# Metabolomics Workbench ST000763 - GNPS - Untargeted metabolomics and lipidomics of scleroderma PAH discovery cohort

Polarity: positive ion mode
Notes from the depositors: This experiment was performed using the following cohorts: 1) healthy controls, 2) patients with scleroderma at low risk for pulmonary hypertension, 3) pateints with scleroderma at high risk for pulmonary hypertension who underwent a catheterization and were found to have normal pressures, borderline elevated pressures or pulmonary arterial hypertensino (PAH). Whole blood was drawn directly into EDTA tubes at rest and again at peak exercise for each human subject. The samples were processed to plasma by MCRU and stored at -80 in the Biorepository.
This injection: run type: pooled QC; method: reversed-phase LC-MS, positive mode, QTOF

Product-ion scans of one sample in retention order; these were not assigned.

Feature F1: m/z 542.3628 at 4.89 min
         m/z    intensité
    100.1136            7
    133.0845            4
    196.9712            4
    206.9954            5
    222.9867           10
    225.0065           37
    235.0257           14
    237.0473            5
    253.0400            5
    477.2951           15
    482.2668            4
    495.2990           10
    501.3519           11
    507.3347          100
    524.3604            9
    524.3894            6
    525.3509           13
    525.4808            5

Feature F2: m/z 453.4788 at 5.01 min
         m/z    intensité
     59.0643           28
     88.1147           50
     89.0637           10
    100.1119           36
    101.1135           15
    195.0860           20
    239.1597           17
    240.1520           45
    269.1530           24
    284.3074           12
    353.2061           28
    354.3772          100
    366.3760           77
    393.3004           36
    393.3200           15
    395.2439            7
    436.3681           84
    453.4839           55

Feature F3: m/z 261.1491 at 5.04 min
         m/z    intensité
     98.9758          100
     99.9810           23
    140.0061           23
    141.0033           18
    158.9926           28
    159.0393           20
    160.0339           25
    160.0448            8
    201.0269           11
    201.0672           39

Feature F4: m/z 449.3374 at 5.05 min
         m/z    intensité
     59.0632           58
     59.0855            1
    328.9847            1
    350.3353           16
    350.3571            1
    357.2462            4
    366.1803            3
    371.9761            1
    449.3387          100

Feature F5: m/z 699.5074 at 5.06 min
         m/z    intensité
    184.0719            5
    514.4598           11
    515.4602           18
    516.4656           55
    638.4477            3
    639.4565           16
    640.4572          100

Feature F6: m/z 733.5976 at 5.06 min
         m/z    intensité
    184.0732           28
    657.5304            1
    675.5424          100
    733.5949           17

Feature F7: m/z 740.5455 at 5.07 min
         m/z    intensité
    184.0744           37
    359.2533           28
    364.2576           16
    599.4850           27
    616.4047           14
    617.4388           14
    638.4547           35
    639.4630           83
    680.5467           11
    681.4710           11
    697.4886           12
    697.5197           97
    698.5101           79
    698.5502           44
    709.5089           22
    719.5068           12
    720.5255           12
    722.5092          100

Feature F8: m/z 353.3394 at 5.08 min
         m/z    intensité
     69.0725           30
     84.0775            5
     89.0616            5
    127.0869            3
    139.0898            2
    143.1565            3
    198.1227            6
    199.1442            4
    208.1642            6
    226.1621            2
    254.1414            8
    254.1892            6
    285.2787           12
    311.2092            7
    353.3425          100

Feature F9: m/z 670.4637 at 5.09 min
         m/z    intensité
    100.1124            5
    119.0826           27
    135.0795            6
    239.2413           26
    385.2926           52
    501.3618           20
    519.3684           21
    533.4921            4
    571.3230            9
    610.3771            9
    625.4210            9
    625.4615            6
    653.3810           12
    653.4468           94
    653.4849           52
    670.4637          100

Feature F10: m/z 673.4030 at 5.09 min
         m/z    intensité
     59.0610            6
    184.0720          100
    615.1882           29

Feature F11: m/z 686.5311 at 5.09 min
         m/z    intensité
     86.0959            2
    146.9801            1
    184.0731           32
    474.4618            4
    492.4716            5
    514.4595           23
    620.4311            1
    638.4486           39
    656.9948            4
    657.5255            3
    669.4221            2
    675.5422          100
    676.5711            4
    686.5239           50

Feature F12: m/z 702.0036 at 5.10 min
         m/z    intensité
    104.1085            1
    184.0703            2
    219.1675            1
    236.2417            2
    280.2561            2
    360.9855            3
    417.7231            1
    426.7377            1
    447.2658            1
    456.2602            2
    456.2766            2
    474.4686            8
    492.4749           15
    669.4044            5
    672.4483            1
    672.4595            2
    672.4821            1
    702.0056          100

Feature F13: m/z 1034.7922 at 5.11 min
         m/z    intensité
    514.4614            5
    638.4471           14
    643.3071            1
    697.5229          100
    698.5171            2
    698.5424            2
   1034.7905           58

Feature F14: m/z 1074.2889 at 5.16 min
         m/z    intensité
    514.4698            9
    638.4535           12
    697.5242          100
    698.5230           21
    699.5324            8
    750.5230            3
    759.4971            3
    890.0694            4
   1013.5880            4
   1014.3273            5
   1014.4261           16
   1014.4726           11
   1043.1660           22
   1043.2874           10
   1043.4529            4
   1043.7651            5
   1056.1018           11
   1056.2096            5

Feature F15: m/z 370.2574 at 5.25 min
         m/z    intensité
     57.0704            1
     86.0980            1
    100.1173            2
    118.9209            2
    135.1128            1
    136.9350            3
    162.9456           30
    184.0726            2
    184.1161            1
    222.0216            6
    239.1402            2
    262.2517           12
    264.2684            1
    294.2014            2
    355.2432            2
    361.2503           23
    370.2576          100

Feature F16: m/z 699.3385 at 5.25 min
         m/z    intensité
    146.9824           29
    184.0733            7
    184.0801           39
    519.5032           36
    639.1544           67
    639.1772           27
    640.4660          100
    654.4271           40
    654.4441           20
    682.3694           41

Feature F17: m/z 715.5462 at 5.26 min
         m/z    intensité
    184.0733           21
    185.0672            9
    198.0768            3
    494.4863            9
    524.4944           14
    524.5172            5
    535.4921            3
    540.4802           19
    616.1732           59
    648.4956           56
    664.4449            5
    664.4745           30
    697.5353           17
    697.5593            5
    698.4498           10
    707.5678          100
    708.5740            3
    715.5554           72

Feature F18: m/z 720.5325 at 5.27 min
         m/z    intensité
    100.1124            2
    415.1780            2
    500.4808            3
    518.4926            3
    621.3455          100
    690.9955            2
    720.5291           30

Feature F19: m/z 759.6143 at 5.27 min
         m/z    intensité
    184.0728           28
    683.5478            1
    701.5573          100

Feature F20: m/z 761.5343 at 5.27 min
         m/z    intensité
    124.9979            2
    184.0723           24
    185.0763            7
    186.0760            3
    219.1760            2
    444.2241            1
    540.4774            5
    664.4658            5
    664.4932            1
    680.4281            3
    685.5642            2
    701.9696            2
    701.9950            2
    702.5573           18
    703.5623          100
    723.5121            2
    723.5426           13
    731.5154            9

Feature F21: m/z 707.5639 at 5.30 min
         m/z    intensité
    184.0731            1
    494.4846            1
    494.5021            1
    500.4866            1
    518.4855            1
    518.5068            1
    524.5006           14
    648.4944           24
    707.5678          100

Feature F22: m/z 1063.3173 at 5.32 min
         m/z    intensité
    184.0753           10
    540.4639            4
    541.4796            4
    664.4641           15
    665.4760            6
    699.5601           11
    701.5374           22
    701.5690           33
    702.5543            7
    702.5707           28
    702.5918            6
    723.4802            3
    723.5414           80
    724.5434           52
    725.5322           25
    739.5549            5
    755.5425            5
   1063.3314          100

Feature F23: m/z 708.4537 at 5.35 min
         m/z    intensité
     88.0762            8
     88.1137           73
    184.0739            6
    259.2103            5
    525.5049           18
    567.4396           10
    593.5149            5
    621.3457          100
    632.3406            5
    648.5015            5
    649.4957           32

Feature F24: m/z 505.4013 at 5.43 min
         m/z    intensité
     59.0630           39
    101.1167            1
    422.1953            5
    445.3691            3
    470.3689            1
    505.3995          100

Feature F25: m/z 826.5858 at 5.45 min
         m/z    intensité
    146.9816            5
    184.0728           19
    621.4902            9
    643.4697          100
    767.4632           99
    768.5466           20
    808.5860           40

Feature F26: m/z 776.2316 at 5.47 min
         m/z    intensité
    184.0726           16
    223.0611            7
    266.9995            5
    281.0524           15
    341.0161           13
    355.0685           33
    371.1006           31
    429.0879           17
    445.1174           20
    503.1021           15
    519.1414            5
    593.4484            8
    617.1910            9
    689.5475            4
    717.4531            4
    741.1937           13
    746.0249            4
    776.2283          100

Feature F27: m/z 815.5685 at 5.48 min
         m/z    intensité
    184.0745            4
    219.1746           38
    233.1885           14
    362.1673            2
    389.1924            1
    554.5173            1
    599.4904            1
    626.5219            6
    711.5536            1
    728.6011            2
    749.5715            3
    756.5367            4
    757.5336            4
    757.5629            8
    796.5336            1
    798.5401            7
    802.5400            1
    815.5666          100

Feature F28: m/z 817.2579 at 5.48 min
         m/z    intensité
     59.0641           10
    179.1053           18
    184.0748            5
    219.1745           36
    220.1734            8
    234.1927            4
    308.1191            5
    470.2202            5
    576.2668            6
    711.5377            5
    730.5295            3
    744.4651            5
    759.5747           27
    764.9937            5
    765.0272            6
    787.0081            5
    800.5173           15
    817.2591          100

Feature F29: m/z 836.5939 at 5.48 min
         m/z    intensité
    184.0729           13
    651.5369            5
    712.5576            1
    776.4876            1
    776.5145            2
    778.5362          100
    818.6202            2
    836.5930           60

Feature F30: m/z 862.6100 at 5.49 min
         m/z    intensité
    184.0721           12
    585.5255            3
    698.5716            1
    775.5685            1
    777.5168            2
    802.5201            1
    803.5451            1
    804.5526          100
    845.4730            2
    845.5109            3
    862.6031           23
